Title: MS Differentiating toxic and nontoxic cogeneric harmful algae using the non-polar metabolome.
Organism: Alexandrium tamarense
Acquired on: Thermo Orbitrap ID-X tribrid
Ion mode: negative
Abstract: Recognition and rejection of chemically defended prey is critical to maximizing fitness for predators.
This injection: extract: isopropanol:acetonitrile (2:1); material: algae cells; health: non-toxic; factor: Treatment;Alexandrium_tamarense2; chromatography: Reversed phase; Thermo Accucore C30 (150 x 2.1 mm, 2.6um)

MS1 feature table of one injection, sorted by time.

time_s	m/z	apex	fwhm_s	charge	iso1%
256	661.460	2.2e5	4	1	57
256	901.620	1.7e5	6	1	54
256	819.484	1.2e5	4	-	-
256	969.524	1.2e5	5	1	83
256	828.621	1.2e5	4	-	-
256	1550.087	1.2e5	3	1	104
256	841.599	1.1e5	5	1	67
257	787.514	4.9e5	4	-	-
257	821.467	4.1e5	5	1	46
257	760.513	3.7e5	6	1	50
257	911.520	2.5e5	3	1	68
257	631.458	2.1e5	6	-	-
257	760.522	2.0e5	5	-	-
257	1251.942	1.5e5	4	1	101
257	949.620	1.5e5	6	1	76
257	810.537	1.2e5	6	1	43
257	565.556	3.7e5	6	1	41
257	627.484	3.2e5	3	1	28
257	1287.733	1.9e5	4	1	72
257	1397.974	1.4e5	6	1	111
257	693.542	1.2e5	6	-	-
258	1121.334	2.4e5	4	1	53
258	1065.635	2.0e5	4	1	78
258	677.471	1.3e5	6	-	-
258	227.181	1.3e5	6	-	-
258	1423.054	4.3e5	3	1	80
258	927.636	3.9e5	4	1	59
258	1333.001	3.8e5	3	1	98
258	677.499	1.8e5	5	1	41
258	1041.545	1.3e5	7	-	-
258	383.353	1.2e5	8	-	-
258	777.589	1.2e5	8	1	70
259	1480.077	1.8e5	3	1	114
259	1623.159	1.7e5	4	1	116
259	806.543	1.6e5	4	1	69
259	806.484	1.5e5	6	-	-
259	791.677	1.2e5	9	-	-
260	1342.025	7.6e5	3	1	73
260	830.592	5.1e5	5	1	52
260	299.099	3.9e5	18	-	-
260	197.808	2.9e5	3	-	-
260	1272.016	2.7e5	3	1	102
260	467.448	2.6e5	7	1	33
260	1260.017	2.4e5	8	-	-
260	770.434	2.0e5	2	-	-
260	199.805	1.8e5	3	-	-
260	1057.534	1.5e5	4	1	68
260	749.667	1.3e5	15	-	-
260	689.645	1.2e5	9	-	-
260	649.552	5.8e5	7	1	40
260	823.558	3.8e5	5	1	45
260	600.499	3.2e5	5	-	-
260	195.811	1.9e5	4	-	-
260	714.508	1.7e5	4	-	-
260	714.531	1.5e5	4	1	52
261	951.636	2.3e5	4	-	-
261	521.470	1.6e5	8	-	-
261	721.635	1.4e5	25	1	35
261	872.626	1.3e5	4	1	59
261	632.456	5.2e5	4	1	45
261	713.492	4.3e5	8	1	64
261	702.531	4.0e5	4	1	33
261	481.463	2.9e5	6	1	32
261	933.539	1.6e5	9	1	69
261	853.562	1.5e5	4	-	-
261	1241.933	1.5e5	4	1	119
261	1009.555	1.4e5	4	1	67
261	1419.998	1.3e5	4	1	106
261	761.594	1.2e5	8	-	-
262	170.833	4.6e5	4	-	-
262	168.836	3.1e5	6	-	-
262	172.830	2.5e5	4	-	-
262	1498.006	2.2e5	4	1	87
262	483.454	1.8e5	4	1	41
262	174.829	1.4e5	3	-	-
262	651.531	1.3e5	4	1	48
262	601.503	1.2e5	6	-	-
262	675.568	3.6e5	5	1	50
262	549.490	2.3e5	8	1	38
262	647.598	2.0e5	8	-	-
262	172.832	1.2e5	6	-	-
263	749.473	3.0e5	3	1	58
263	611.452	2.7e5	5	1	40
263	774.495	2.6e5	3	1	46
263	255.233	2.5e5	4	-	-
263	479.448	1.9e5	10	-	-
263	869.499	1.7e5	4	-	-
263	732.563	1.4e5	4	-	-
263	648.601	1.4e5	8	-	-
263	664.597	1.8e5	6	-	-
263	614.499	1.7e5	6	-	-
263	719.452	1.2e5	2	-	-
264	1261.020	2.0e5	9	-	-
264	1347.960	1.4e5	4	1	68
264	721.502	4.1e5	5	-	-
264	1197.871	1.3e5	3	-	-
264	766.505	1.2e5	4	-	-
265	1099.664	4.6e5	4	1	55
265	658.472	4.2e5	4	-	-
265	728.547	2.5e5	4	1	55
265	987.520	1.9e5	8	-	-
265	642.490	1.7e5	8	-	-
265	734.499	1.4e5	4	-	-
265	784.496	1.4e5	6	-	-
265	639.078	1.2e5	7	-	-
265	764.511	1.2e5	3	-	-
266	1118.934	4.1e5	7	1	75
266	772.522	3.5e5	4	1	31
266	997.519	3.0e5	6	1	94
266	1028.569	1.7e5	3	-	-
266	1354.999	1.7e5	5	1	114
266	910.591	1.5e5	5	1	54
266	537.490	1.3e5	13	-	-
266	1373.957	1.1e5	3	-	-
266	636.277	2.6e5	4	-	-
266	535.474	2.4e5	4	-	-
266	659.505	2.1e5	5	-	-
266	607.458	1.5e5	6	-	-
266	367.264	1.4e5	5	-	-
266	722.506	1.3e5	7	-	-
267	1185.994	6.4e5	4	1	75
267	915.545	3.3e5	6	1	61
267	173.436	2.9e5	6	-	-
267	345.104	2.3e5	4	-	-
267	1184.997	1.8e5	3	-	-
267	536.478	1.8e5	3	-	-
267	1204.953	1.6e5	3	1	67
267	405.017	1.5e5	6	-	-
267	724.402	1.4e5	4	-	-
267	479.090	1.3e5	8	-	-
267	552.465	4.2e5	5	1	35
267	1286.032	3.1e5	6	1	83
267	1141.971	2.3e5	4	1	94
267	732.525	1.1e5	6	-	-
268	677.547	5.8e5	7	1	40
268	746.488	3.7e5	7	1	36
268	1437.065	2.3e5	3	1	103
268	689.511	2.3e5	7	1	41
268	684.542	1.7e5	6	-	-
268	733.635	1.1e5	6	-	-
268	1337.026	7.2e5	4	1	92
268	1213.984	5.1e5	3	1	74
268	837.529	3.6e5	3	1	42
268	688.425	3.0e5	3	-	-
268	1201.745	2.7e5	3	1	78
268	689.547	2.4e5	4	1	50
268	706.436	1.6e5	3	-	-
268	1293.071	1.5e5	3	1	113
268	1267.056	1.4e5	4	1	103
268	1039.596	1.4e5	6	1	91
269	1125.679	4.3e5	3	1	47
269	841.522	2.9e5	4	1	57
269	485.274	2.5e5	3	-	-
269	630.487	2.0e5	3	-	-
269	159.975	1.7e5	4	-	-
269	769.547	1.5e5	4	-	-
269	864.548	1.5e5	2	-	-
269	1080.633	1.4e5	3	-	-
269	991.634	1.3e5	4	1	79
269	815.506	1.3e5	7	-	-
269	736.654	1.2e5	10	-	-
269	650.617	4.6e5	5	-	-
269	928.834	4.0e5	4	1	68
269	903.636	3.7e5	4	1	63
269	173.435	2.7e5	7	-	-
269	1119.676	2.5e5	4	1	89
269	731.522	2.3e5	7	-	-
269	1103.729	2.1e5	3	-	-
269	967.634	2.0e5	5	1	81
269	779.535	1.9e5	3	-	-
269	721.671	1.4e5	7	-	-
269	775.682	1.4e5	7	-	-
269	745.574	1.3e5	4	-	-
269	846.535	1.3e5	2	-	-
269	909.509	1.3e5	3	-	-
269	744.519	1.3e5	5	-	-
269	1231.717	1.2e5	3	1	109
269	857.594	1.2e5	6	-	-
270	793.514	4.5e5	2	-	-
270	505.352	3.7e5	3	1	35
270	683.489	1.7e5	3	-	-
270	339.326	1.2e5	3	-	-
271	703.563	7.3e5	4	1	55
271	844.595	5.6e5	3	1	49
271	607.567	4.0e5	8	1	40
271	813.480	3.7e5	2	-	-
271	811.464	2.5e5	2	-	-
271	479.352	1.9e5	2	-	-
271	632.490	1.5e5	4	-	-
271	705.531	1.3e5	5	-	-
271	893.631	1.3e5	13	-	-
271	761.666	1.2e5	7	-	-
271	631.458	6.0e5	6	1	52
271	739.516	3.9e5	4	1	45
271	691.563	3.3e5	6	1	41
271	735.651	2.4e5	7	-	-
271	771.451	1.9e5	3	1	60
271	815.514	1.7e5	6	-	-
271	1254.967	1.3e5	3	-	-
272	293.176	4.1e5	26	-	-
